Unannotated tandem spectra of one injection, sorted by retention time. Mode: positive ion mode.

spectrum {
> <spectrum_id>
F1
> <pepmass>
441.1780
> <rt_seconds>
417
# Peak m/z,Height
441.176,362
401.162,202
395.067,382
381.234,245
369.197,223
338.030,360
337.025,526
337.013,306
297.043,193
279.158,189
277.162,193
275.165,214
251.949,236
210.154,189
207.067,442
151.028,184
149.026,999
149.020,384
}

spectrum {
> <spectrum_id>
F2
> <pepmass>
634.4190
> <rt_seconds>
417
# Peak m/z,Height
625.985,555
616.320,999
590.294,367
563.878,444
531.215,350
509.183,350
487.271,504
461.154,367
461.144,611
419.987,444
411.178,350
410.129,376
404.173,333
400.122,632
363.148,333
349.088,444
329.139,384
208.071,359
}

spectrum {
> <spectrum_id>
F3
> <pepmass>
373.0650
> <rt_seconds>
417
# Peak m/z,Height
356.306,36
345.421,27
333.173,45
297.038,165
293.225,30
272.145,38
225.053,30
207.073,126
207.064,64
204.982,34
201.099,35
189.052,28
179.109,27
166.119,32
159.122,30
150.028,45
149.025,999
114.091,28
}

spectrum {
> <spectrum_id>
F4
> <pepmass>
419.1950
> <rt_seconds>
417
# Peak m/z,Height
402.251,494
401.756,967
384.221,515
360.186,462
338.156,894
338.138,483
337.165,578
294.156,483
293.166,504
248.235,914
241.237,494
219.107,504
201.026,578
158.086,809
149.028,999
149.021,524
140.147,483
93.069,420
}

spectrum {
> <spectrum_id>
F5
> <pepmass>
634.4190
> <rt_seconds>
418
# Peak m/z,Height
632.310,731
619.226,731
617.294,999
589.261,641
573.268,552
553.942,641
540.307,582
453.248,492
451.092,522
448.191,745
419.069,805
365.176,865
349.137,745
308.179,686
293.137,522
207.068,850
173.082,626
141.133,522
}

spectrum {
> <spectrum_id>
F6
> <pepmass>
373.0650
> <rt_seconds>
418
# Peak m/z,Height
356.237,41
355.294,40
345.102,36
333.158,37
299.047,53
297.041,154
283.079,38
266.228,60
259.131,37
207.079,33
207.066,148
150.028,102
149.045,37
149.025,999
147.116,33
132.087,41
121.027,51
114.090,35
}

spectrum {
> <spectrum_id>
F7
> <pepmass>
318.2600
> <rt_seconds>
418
# Peak m/z,Height
301.272,75
300.260,79
261.149,373
257.273,102
257.264,76
256.265,999
248.111,85
245.130,75
237.201,77
231.135,75
201.035,135
195.128,79
184.120,72
175.079,181
160.084,129
147.048,95
109.044,91
102.092,117
}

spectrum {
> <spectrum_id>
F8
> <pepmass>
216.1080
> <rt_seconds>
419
# Peak m/z,Height
202.081,53
176.039,26
175.044,44
157.060,34
156.090,26
156.083,34
148.087,42
146.100,32
145.076,25
135.064,104
134.061,999
119.087,29
116.055,91
116.048,179
91.058,69
89.041,33
79.059,34
77.044,56
}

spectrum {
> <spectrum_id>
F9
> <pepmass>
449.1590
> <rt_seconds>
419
# Peak m/z,Height
432.099,31
404.162,21
398.799,39
390.233,24
345.168,18
335.166,22
303.125,19
291.139,19
226.214,33
226.202,103
225.197,999
209.084,19
207.067,53
205.082,18
149.024,57
137.094,27
105.070,18
100.115,46
}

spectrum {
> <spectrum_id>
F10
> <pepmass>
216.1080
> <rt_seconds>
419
# Peak m/z,Height
202.077,106
189.103,64
188.119,43
174.050,44
158.099,82
145.097,42
143.088,40
135.087,42
135.066,122
134.062,999
131.087,49
119.088,118
117.064,41
116.057,101
116.049,370
115.060,47
106.081,40
89.047,58
}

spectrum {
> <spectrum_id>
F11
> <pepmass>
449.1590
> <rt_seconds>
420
# Peak m/z,Height
432.215,27
391.171,41
389.150,33
367.149,38
289.142,27
243.077,44
233.106,28
229.051,121
226.202,142
225.198,999
220.188,29
207.074,42
149.019,48
109.068,42
100.118,29
100.110,27
100.084,29
95.088,31
}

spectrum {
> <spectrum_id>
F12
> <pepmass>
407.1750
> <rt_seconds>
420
# Peak m/z,Height
407.181,982
379.214,440
366.167,426
347.192,893
347.177,448
308.201,479
308.156,639
301.162,444
293.031,426
282.091,444
247.181,518
237.007,435
202.119,417
179.067,639
149.027,631
114.094,435
109.066,621
100.121,999
}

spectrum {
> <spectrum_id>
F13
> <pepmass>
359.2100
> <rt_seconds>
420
# Peak m/z,Height
319.191,455
319.156,481
319.141,481
315.273,430
313.115,455
297.183,999
278.143,519
277.067,430
269.282,671
256.234,734
256.223,799
244.171,506
236.172,632
201.130,519
176.110,531
166.128,430
165.071,519
139.045,506
}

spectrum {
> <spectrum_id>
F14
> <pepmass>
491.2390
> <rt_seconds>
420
# Peak m/z,Height
415.253,633
409.186,901
375.107,816
364.801,676
338.207,718
335.219,689
327.260,689
281.101,929
267.123,605
251.086,973
223.061,676
213.166,802
207.069,971
200.143,661
177.060,774
149.021,633
147.035,999
114.090,901
}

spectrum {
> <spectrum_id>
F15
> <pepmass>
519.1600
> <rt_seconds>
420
# Peak m/z,Height
472.365,669
461.144,999
429.212,559
361.784,550
361.212,541
345.125,440
323.147,797
313.139,422
313.127,852
295.113,935
253.156,541
232.098,449
213.205,715
207.069,630
207.059,461
153.124,440
149.029,504
100.116,568
}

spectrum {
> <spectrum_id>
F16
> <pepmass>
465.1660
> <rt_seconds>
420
# Peak m/z,Height
465.167,999
447.246,361
437.242,318
429.170,427
425.253,385
407.149,475
403.203,349
385.242,331
384.172,337
383.191,343
364.198,337
308.252,367
293.075,343
263.114,385
210.094,421
207.061,349
191.067,493
158.075,317
}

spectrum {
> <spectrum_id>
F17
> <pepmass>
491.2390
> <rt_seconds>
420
# Peak m/z,Height
491.233,999
474.241,70
474.212,127
473.214,65
431.185,84
418.166,65
415.835,68
403.241,62
341.084,73
319.166,114
291.131,95
267.120,109
265.109,76
230.228,95
229.054,82
224.169,67
224.053,91
157.106,65
}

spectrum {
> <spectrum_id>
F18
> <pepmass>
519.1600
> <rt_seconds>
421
# Peak m/z,Height
479.152,807
461.137,692
456.277,666
435.229,627
324.193,743
296.119,666
295.115,845
281.105,755
265.119,997
226.145,678
210.170,999
207.074,627
197.086,564
182.160,781
179.122,986
178.087,576
177.138,704
149.098,602
}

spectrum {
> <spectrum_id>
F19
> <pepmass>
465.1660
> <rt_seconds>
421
# Peak m/z,Height
447.244,512
419.217,674
407.147,999
405.194,574
402.230,512
385.243,774
358.050,899
353.224,612
307.125,587
282.287,512
248.146,724
243.089,637
217.066,986
193.125,599
188.104,637
173.129,524
172.121,699
114.097,537
}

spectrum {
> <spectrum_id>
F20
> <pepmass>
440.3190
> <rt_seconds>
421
# Peak m/z,Height
440.319,671
425.954,518
397.314,561
379.317,924
378.322,999
332.270,528
316.175,566
305.176,509
283.143,500
267.224,528
227.183,613
213.187,622
207.066,980
197.182,528
196.170,481
166.123,653
165.100,763
152.148,500
}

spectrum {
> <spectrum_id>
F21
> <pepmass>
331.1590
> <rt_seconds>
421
# Peak m/z,Height
314.118,129
313.090,155
272.253,143
271.245,996
250.181,529
249.117,137
245.165,175
230.184,123
230.130,102
204.175,169
195.071,96
173.095,123
117.082,159
117.075,413
116.072,999
116.060,129
95.052,105
81.073,205
}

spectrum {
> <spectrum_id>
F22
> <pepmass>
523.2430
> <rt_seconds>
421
# Peak m/z,Height
523.241,999
510.380,168
495.245,229
483.256,181
466.256,238
458.993,175
456.966,375
403.692,181
305.136,197
283.120,302
265.107,241
247.117,162
239.097,194
231.082,276
229.053,353
207.066,232
123.078,165
114.097,244
}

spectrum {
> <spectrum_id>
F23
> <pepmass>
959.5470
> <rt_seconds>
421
# Peak m/z,Height
959.541,999
941.900,9
941.402,20
941.276,9
938.556,13
867.414,9
861.614,16
822.108,46
818.504,9
816.808,12
735.334,19
713.105,10
707.302,21
672.458,11
617.558,12
602.315,17
469.325,13
74.994,11
}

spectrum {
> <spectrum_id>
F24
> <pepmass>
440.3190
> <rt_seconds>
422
# Peak m/z,Height
419.200,388
405.279,331
397.298,331
378.312,641
286.071,331
279.220,985
268.139,477
266.214,468
265.231,339
251.082,428
223.154,339
196.178,444
195.148,428
128.083,363
114.091,670
112.091,347
100.117,999
81.077,485
}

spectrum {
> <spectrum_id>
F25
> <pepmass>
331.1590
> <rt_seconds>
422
# Peak m/z,Height
296.163,32
272.270,71
272.254,49
271.247,999
271.076,48
270.244,106
250.179,83
249.053,31
204.185,40
190.173,36
170.117,39
161.040,28
160.113,43
145.112,28
120.087,37
117.075,383
116.071,883
74.059,44
}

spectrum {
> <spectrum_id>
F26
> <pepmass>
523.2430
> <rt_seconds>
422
# Peak m/z,Height
501.799,404
477.266,349
473.784,328
463.228,437
433.245,356
430.242,589
362.228,424
349.256,506
341.174,554
327.206,335
291.157,479
265.109,531
229.048,999
210.153,342
209.154,417
207.064,535
169.095,554
69.039,322
}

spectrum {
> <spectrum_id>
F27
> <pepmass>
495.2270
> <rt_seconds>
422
# Peak m/z,Height
477.228,429
454.174,572
451.236,738
449.225,523
449.149,476
410.248,429
355.678,457
351.193,429
274.165,448
263.150,485
233.192,439
221.132,663
221.119,923
175.113,420
169.091,466
149.025,906
114.099,607
69.073,999
}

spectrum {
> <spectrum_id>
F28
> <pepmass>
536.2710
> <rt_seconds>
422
# Peak m/z,Height
518.313,434
501.235,605
491.251,464
484.312,646
477.210,394
476.188,444
438.228,404
408.766,444
405.329,434
340.282,838
302.152,383
274.162,408
266.117,454
265.108,634
251.083,918
183.097,999
149.018,464
114.089,383
}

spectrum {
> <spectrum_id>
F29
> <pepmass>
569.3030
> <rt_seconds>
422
# Peak m/z,Height
524.741,443
413.122,362
402.246,413
393.239,383
364.118,564
363.120,535
363.105,937
355.077,676
305.075,428
302.143,526
285.108,391
265.108,623
247.105,548
230.103,361
207.066,641
190.064,406
157.047,886
149.026,999
}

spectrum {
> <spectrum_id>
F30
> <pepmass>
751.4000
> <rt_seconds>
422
# Peak m/z,Height
734.408,366
733.268,524
668.979,584
582.304,465
573.700,336
555.083,346
554.024,336
545.117,326
527.114,336
457.290,326
432.112,524
397.907,326
285.150,336
265.163,326
210.116,346
143.101,564
133.088,435
97.071,999
}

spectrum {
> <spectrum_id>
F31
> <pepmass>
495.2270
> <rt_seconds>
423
# Peak m/z,Height
477.209,859
474.220,666
454.126,820
452.345,781
428.183,602
413.657,923
405.228,948
396.322,564
348.173,551
335.122,666
299.110,602
271.109,845
265.116,692
249.113,666
248.214,999
217.111,551
210.147,628
207.073,909
}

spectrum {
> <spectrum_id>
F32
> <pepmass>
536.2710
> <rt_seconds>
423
# Peak m/z,Height
495.202,898
495.122,746
491.256,771
476.236,620
394.223,721
382.359,607
365.131,898
350.156,658
349.185,676
316.768,658
254.145,607
225.123,999
207.076,911
207.058,506
203.079,633
189.053,531
170.126,696
121.102,506
}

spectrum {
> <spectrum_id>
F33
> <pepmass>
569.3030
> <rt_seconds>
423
# Peak m/z,Height
569.310,999
560.278,166
551.358,191
525.227,166
511.251,204
470.232,170
413.122,330
391.332,261
384.118,163
373.215,198
363.116,193
363.104,238
324.771,166
285.158,173
265.104,248
207.066,207
149.023,333
133.105,157
}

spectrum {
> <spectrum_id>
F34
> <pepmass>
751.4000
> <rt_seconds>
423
# Peak m/z,Height
751.401,999
715.395,77
641.297,39
614.552,43
585.194,58
575.497,72
532.270,42
529.109,45
507.325,46
458.225,51
453.247,57
401.022,43
370.156,62
354.114,50
343.172,43
339.177,49
277.188,38
133.088,61
}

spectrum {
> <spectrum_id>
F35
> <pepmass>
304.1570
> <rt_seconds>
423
# Peak m/z,Height
264.142,646
260.136,999
259.226,814
248.127,768
247.116,949
206.136,646
205.141,593
205.129,584
205.099,876
200.155,753
199.081,784
161.098,922
147.115,584
139.005,845
117.071,630
115.056,584
107.086,630
97.000,738
}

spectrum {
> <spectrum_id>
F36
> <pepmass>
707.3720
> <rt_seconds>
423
# Peak m/z,Height
699.862,544
698.865,873
620.282,999
604.346,633
569.413,797
496.184,683
489.831,721
481.232,620
477.278,746
438.228,671
429.193,709
391.171,911
332.166,772
285.297,746
265.104,690
228.202,506
184.070,544
149.024,582
}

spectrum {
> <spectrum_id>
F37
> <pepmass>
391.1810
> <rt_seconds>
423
# Peak m/z,Height
391.182,999
374.279,524
373.229,292
373.200,431
351.200,884
345.227,279
309.193,782
303.206,272
246.164,544
234.048,490
231.110,326
230.125,354
216.051,279
211.099,265
193.126,306
175.111,299
158.043,299
123.081,265
}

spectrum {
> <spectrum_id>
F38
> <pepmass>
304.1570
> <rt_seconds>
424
# Peak m/z,Height
277.110,648
248.126,462
233.106,517
232.097,648
222.114,506
220.137,999
219.111,484
214.143,429
174.098,451
169.043,747
163.075,638
156.088,451
145.102,627
135.082,577
129.078,462
129.016,418
124.042,794
107.086,462
}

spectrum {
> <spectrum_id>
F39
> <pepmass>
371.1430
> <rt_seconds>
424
# Peak m/z,Height
354.173,396
353.204,415
330.182,358
323.008,452
296.140,594
267.122,644
259.055,999
245.093,377
229.184,396
221.126,377
207.058,386
203.077,368
182.086,368
155.085,660
147.046,660
133.098,445
133.070,424
79.060,358
}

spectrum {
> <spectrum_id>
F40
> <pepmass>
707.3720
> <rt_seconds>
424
# Peak m/z,Height
675.492,999
675.377,466
667.238,341
624.826,541
572.209,300
541.203,300
477.109,607
434.694,300
430.310,325
428.236,358
403.093,350
383.780,325
373.101,375
361.207,333
358.213,300
239.082,375
237.161,416
207.066,325
}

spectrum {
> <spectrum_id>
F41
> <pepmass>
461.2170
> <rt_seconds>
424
# Peak m/z,Height
461.219,245
401.192,64
375.229,54
371.100,48
363.133,68
333.156,50
301.144,55
282.141,75
247.096,95
247.056,91
241.230,85
240.237,780
240.227,375
235.162,61
223.020,46
222.022,999
149.025,102
147.130,81
}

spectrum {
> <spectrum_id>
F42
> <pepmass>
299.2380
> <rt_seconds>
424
# Peak m/z,Height
282.224,797
269.090,430
257.110,531
253.096,734
229.154,696
217.170,999
211.044,455
201.126,708
185.088,455
176.951,670
158.094,443
156.174,493
153.098,519
145.002,683
112.994,430
111.087,443
103.059,455
58.062,481
}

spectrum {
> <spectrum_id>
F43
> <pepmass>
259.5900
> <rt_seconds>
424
# Peak m/z,Height
245.119,999
232.119,366
231.111,458
228.079,356
202.158,366
201.050,798
192.934,420
178.070,593
175.116,388
175.079,388
148.125,679
147.120,356
147.070,474
135.124,431
132.082,420
122.063,366
119.090,506
99.012,420
}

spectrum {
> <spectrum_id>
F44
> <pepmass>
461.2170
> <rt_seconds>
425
# Peak m/z,Height
443.241,153
416.239,61
379.113,59
265.108,142
248.094,60
247.099,99
247.076,57
247.061,70
241.234,136
240.235,814
223.034,108
222.023,999
208.050,67
207.068,161
189.058,104
149.024,196
123.083,65
100.019,60
}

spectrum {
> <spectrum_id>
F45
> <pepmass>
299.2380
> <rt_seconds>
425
# Peak m/z,Height
285.065,367
282.222,999
281.040,408
272.175,520
231.123,601
226.160,377
206.128,438
200.197,336
197.099,418
180.882,500
175.046,367
170.100,306
166.094,367
145.060,336
123.084,367
118.077,540
72.080,785
58.062,550
}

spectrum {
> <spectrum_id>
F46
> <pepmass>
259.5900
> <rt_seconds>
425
# Peak m/z,Height
245.123,999
232.189,241
231.107,270
204.085,365
201.054,518
174.134,685
172.130,284
165.069,306
161.087,277
159.090,613
149.130,248
149.026,255
146.096,262
135.032,321
131.090,241
123.043,241
121.108,328
105.076,328
}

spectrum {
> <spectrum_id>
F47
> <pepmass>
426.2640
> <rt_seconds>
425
# Peak m/z,Height
385.308,57
380.228,107
327.189,61
304.184,53
267.201,56
261.163,49
256.128,53
243.248,107
243.233,63
242.239,118
241.235,999
241.127,59
240.234,410
240.224,123
215.063,69
215.050,134
184.092,75
112.116,61
}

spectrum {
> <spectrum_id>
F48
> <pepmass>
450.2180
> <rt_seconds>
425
# Peak m/z,Height
433.224,196
422.280,248
414.136,315
393.238,201
370.353,217
331.187,289
306.952,500
305.186,340
273.183,191
263.143,222
241.236,334
240.229,999
214.084,263
211.125,222
207.092,186
207.063,340
178.131,227
175.043,232
}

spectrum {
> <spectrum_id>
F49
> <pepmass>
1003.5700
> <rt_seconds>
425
# Peak m/z,Height
1003.561,999
995.239,20
986.263,14
974.026,24
963.358,14
957.219,15
940.922,16
868.890,43
862.137,17
831.644,35
823.691,18
784.242,23
761.518,24
664.227,15
640.291,17
638.152,15
445.259,14
385.178,17
}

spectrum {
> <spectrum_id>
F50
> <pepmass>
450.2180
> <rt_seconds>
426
# Peak m/z,Height
410.246,605
409.107,611
391.183,911
331.326,999
331.183,958
307.277,877
307.215,533
292.125,555
280.161,511
265.116,555
245.206,677
229.045,544
186.109,899
171.125,511
161.091,766
151.044,566
114.102,777
111.064,522
}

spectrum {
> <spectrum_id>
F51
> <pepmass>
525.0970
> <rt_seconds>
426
# Peak m/z,Height
508.352,446
484.746,446
470.329,863
465.288,650
424.158,621
397.310,475
301.165,446
301.121,999
300.111,485
293.136,611
265.165,427
265.111,921
247.074,643
247.064,549
221.188,436
221.123,523
212.212,543
163.072,446
}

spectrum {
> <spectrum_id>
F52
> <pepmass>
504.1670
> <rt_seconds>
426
# Peak m/z,Height
487.232,157
408.027,115
381.138,229
372.259,104
337.750,111
266.130,108
265.110,533
265.100,226
264.096,180
263.096,999
242.105,133
213.126,209
213.114,137
207.066,579
205.054,132
205.043,163
149.024,584
121.074,139
}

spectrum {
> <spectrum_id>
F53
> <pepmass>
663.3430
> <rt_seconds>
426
# Peak m/z,Height
637.423,251
604.390,227
560.209,263
549.409,257
521.139,214
463.466,564
454.231,208
447.229,306
440.187,214
368.286,349
368.258,282
335.133,343
293.183,214
265.113,253
265.103,501
233.081,257
207.067,999
147.105,214
}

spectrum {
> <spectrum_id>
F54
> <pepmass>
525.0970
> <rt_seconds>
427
# Peak m/z,Height
507.266,420
441.184,344
411.212,426
386.279,573
301.116,999
265.112,576
247.077,751
229.050,967
223.100,398
207.075,846
207.060,382
204.118,369
165.112,344
163.075,458
151.033,369
125.105,357
114.089,439
102.060,337
}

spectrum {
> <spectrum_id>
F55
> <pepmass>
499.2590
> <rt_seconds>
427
# Peak m/z,Height
499.261,999
482.206,334
464.294,210
459.205,488
458.228,318
435.198,465
399.154,272
383.199,334
380.117,283
329.136,289
322.264,346
321.215,204
274.148,283
263.137,233
251.184,278
227.097,283
197.108,221
150.098,295
}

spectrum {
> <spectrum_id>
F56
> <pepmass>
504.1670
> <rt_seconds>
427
# Peak m/z,Height
495.206,106
487.288,76
428.726,148
381.137,303
297.222,79
288.165,76
272.751,92
265.106,376
264.097,123
263.092,999
217.051,76
207.078,342
207.068,448
205.051,346
193.119,81
151.124,79
149.027,371
133.088,116
}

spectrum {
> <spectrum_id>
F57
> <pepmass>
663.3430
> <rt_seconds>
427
# Peak m/z,Height
663.348,999
652.224,60
651.450,76
603.255,45
563.426,67
547.357,45
531.398,42
517.240,48
513.277,45
503.255,42
499.361,62
452.152,42
350.080,43
265.112,82
265.103,90
207.069,137
189.070,37
187.136,39
}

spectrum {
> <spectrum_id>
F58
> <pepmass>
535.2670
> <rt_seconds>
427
# Peak m/z,Height
517.241,965
490.309,909
470.235,640
446.259,528
419.201,539
418.238,494
415.230,629
408.222,556
376.046,572
361.322,775
336.211,505
327.217,999
307.163,449
270.167,561
230.059,651
211.106,415
207.062,887
155.092,449
}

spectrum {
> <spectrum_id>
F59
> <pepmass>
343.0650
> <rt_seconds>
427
# Peak m/z,Height
315.100,121
302.238,85
302.176,76
297.153,91
284.169,85
241.238,127
240.235,999
229.125,76
227.114,159
173.099,78
160.131,85
149.034,74
149.019,89
146.103,91
145.100,144
141.102,87
120.048,93
120.041,95
}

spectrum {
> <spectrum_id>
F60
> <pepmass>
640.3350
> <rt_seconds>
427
# Peak m/z,Height
631.847,470
631.351,495
630.175,384
611.845,401
611.334,999
553.026,478
543.135,597
542.293,555
524.260,384
435.128,444
413.023,674
282.134,461
265.116,376
234.131,427
209.118,358
207.074,418
133.088,581
113.070,401
}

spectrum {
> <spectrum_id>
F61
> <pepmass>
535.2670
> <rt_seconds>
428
# Peak m/z,Height
518.273,538
517.296,571
509.354,538
508.396,692
463.229,637
462.258,658
450.105,768
447.994,593
447.683,736
390.279,538
386.219,790
349.683,999
307.125,603
291.095,768
215.058,692
207.059,889
134.050,724
114.095,538
}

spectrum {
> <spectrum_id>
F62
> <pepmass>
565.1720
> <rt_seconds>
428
# Peak m/z,Height
555.799,298
532.120,213
506.273,225
475.566,332
465.850,213
458.128,408
457.150,876
457.129,999
443.410,421
322.749,217
321.149,319
313.275,221
310.184,230
309.135,238
301.118,344
283.080,208
207.060,264
205.132,391
}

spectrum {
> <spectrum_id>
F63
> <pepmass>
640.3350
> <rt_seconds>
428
# Peak m/z,Height
630.273,377
622.386,377
619.341,456
611.328,675
573.410,395
517.847,465
498.706,648
498.360,386
493.179,674
447.183,412
442.245,430
440.206,430
435.125,999
323.169,386
233.159,491
153.095,403
152.072,447
112.111,438
}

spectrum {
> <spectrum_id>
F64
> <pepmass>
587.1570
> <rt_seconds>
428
# Peak m/z,Height
587.155,916
529.147,354
475.223,330
471.057,281
413.119,635
355.088,999
343.188,306
339.096,276
337.047,257
335.121,252
265.977,310
247.095,432
234.149,257
207.067,747
189.054,287
157.054,552
149.024,854
112.119,354
}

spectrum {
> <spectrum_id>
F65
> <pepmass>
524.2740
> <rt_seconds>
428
# Peak m/z,Height
524.279,999
465.265,156
393.239,180
349.180,170
324.170,200
318.145,144
301.122,698
265.109,448
260.176,215
247.075,374
229.046,206
216.052,168
207.137,189
177.120,293
130.040,138
129.078,141
109.075,138
99.043,317
}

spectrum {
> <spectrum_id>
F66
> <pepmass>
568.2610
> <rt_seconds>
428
# Peak m/z,Height
551.308,186
529.142,171
508.261,178
461.410,227
431.871,175
395.238,182
380.090,249
349.718,167
305.101,293
287.156,256
265.110,999
247.060,219
235.080,215
207.068,529
181.191,252
179.070,197
169.084,438
149.018,219
}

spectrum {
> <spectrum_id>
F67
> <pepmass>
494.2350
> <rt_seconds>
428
# Peak m/z,Height
476.299,618
465.239,793
448.188,888
436.144,695
393.267,714
393.144,999
324.168,777
299.141,634
278.142,618
277.123,777
265.107,840
258.177,745
244.145,952
239.143,666
201.100,936
133.109,602
120.079,602
110.098,666
}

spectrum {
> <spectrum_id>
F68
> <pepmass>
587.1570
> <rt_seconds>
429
# Peak m/z,Height
570.340,181
526.154,152
355.089,624
355.073,215
339.088,150
277.086,150
277.068,205
265.127,167
265.114,179
247.098,472
207.081,221
207.066,999
206.104,150
189.054,183
157.051,201
149.034,251
149.025,744
114.091,183
}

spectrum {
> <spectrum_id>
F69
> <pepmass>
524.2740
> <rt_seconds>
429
# Peak m/z,Height
494.057,521
453.352,375
439.299,401
435.240,614
426.251,444
340.160,375
337.167,410
301.123,837
298.233,563
265.121,999
247.070,775
228.161,375
226.097,350
213.071,384
202.205,529
145.082,358
126.058,384
100.113,393
}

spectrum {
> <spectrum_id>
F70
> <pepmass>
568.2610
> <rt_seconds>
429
# Peak m/z,Height
568.263,183
538.791,59
516.277,57
493.106,74
487.017,53
345.135,139
322.228,47
305.099,96
271.131,46
265.111,999
247.065,72
227.191,60
207.066,276
162.043,50
149.024,91
128.079,46
121.029,66
114.091,49
}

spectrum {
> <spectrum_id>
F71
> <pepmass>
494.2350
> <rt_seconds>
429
# Peak m/z,Height
485.750,338
453.231,233
418.209,239
409.194,286
379.796,292
318.150,403
312.235,274
307.173,239
291.156,227
280.146,227
279.237,274
265.110,271
258.211,280
251.126,403
247.061,263
219.103,233
207.070,999
177.092,314
}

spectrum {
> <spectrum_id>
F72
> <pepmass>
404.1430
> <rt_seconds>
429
# Peak m/z,Height
387.181,178
363.166,153
347.189,212
323.098,147
289.238,198
289.098,201
288.235,170
288.166,152
231.123,255
230.120,727
167.128,159
149.024,999
145.023,139
140.148,133
138.038,136
133.030,141
114.091,139
98.027,144
}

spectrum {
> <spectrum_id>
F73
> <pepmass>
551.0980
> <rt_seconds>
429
# Peak m/z,Height
473.154,264
468.392,277
453.113,329
424.226,220
403.105,999
403.087,212
385.085,303
363.108,768
351.131,246
298.154,264
293.138,454
244.145,298
207.078,372
207.068,566
179.037,307
149.024,304
125.102,458
114.094,251
}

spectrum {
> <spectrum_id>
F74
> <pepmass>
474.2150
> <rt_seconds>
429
# Peak m/z,Height
457.256,187
457.187,141
456.278,141
358.203,144
357.233,183
353.089,157
328.107,141
315.132,128
296.175,170
296.154,121
251.101,265
247.057,999
229.152,203
207.062,164
206.201,210
123.079,206
114.089,131
89.069,151
}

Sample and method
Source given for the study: cover crops
Preparation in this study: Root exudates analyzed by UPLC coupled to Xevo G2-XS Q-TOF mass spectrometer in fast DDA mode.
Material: root exudate
Study: CoverCrop RootExudates LCMS/MS DDA
Keywords: cover crops
